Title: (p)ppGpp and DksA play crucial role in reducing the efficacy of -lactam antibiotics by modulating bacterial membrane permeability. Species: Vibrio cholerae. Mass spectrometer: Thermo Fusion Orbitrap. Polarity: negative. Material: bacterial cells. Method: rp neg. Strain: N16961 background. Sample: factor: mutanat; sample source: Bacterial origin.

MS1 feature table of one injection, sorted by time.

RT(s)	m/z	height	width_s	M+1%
106	238.952	6.4e3	11	-
106	321.965	5.9e3	9	-
106	290.874	5.5e3	11	-
106	354.043	5.5e3	7	-
106	322.940	4.8e3	11	-
106	318.988	3.6e3	7	-
106	162.940	3.3e3	12	-
106	264.010	3.2e3	12	-
106	250.949	3.0e3	9	-
108	173.009	1.2e4	9	-
108	277.968	9.2e3	11	-
108	316.999	7.8e3	9	-
108	289.886	7.6e3	46	-
108	231.944	4.5e3	44	-
108	191.931	3.9e3	35	-
108	174.887	3.4e3	55	-
109	243.099	3.4e4	21	-
109	492.806	5.0e3	53	-
111	160.061	2.2e4	11	-
111	288.120	8.1e3	11	-
111	231.099	5.2e3	16	-
111	196.944	4.7e3	18	-
111	155.071	3.5e3	21	-
113	161.009	1.7e4	11	-
113	337.854	1.4e4	9	-
113	248.983	1.3e4	11	-
113	90.995	1.1e4	11	-
113	355.914	8.8e3	11	-
113	367.907	5.8e3	18	-
113	240.950	4.3e3	7	-
113	350.904	4.2e3	7	-
113	155.035	3.1e3	11	-
115	172.962	3.4e4	11	-
115	277.937	2.6e4	11	-
115	277.842	2.6e4	11	-
115	275.845	2.4e4	11	-
115	199.805	2.4e4	14	-
115	335.857	2.0e4	9	-
115	250.979	1.8e4	12	-
115	252.997	1.8e4	11	-
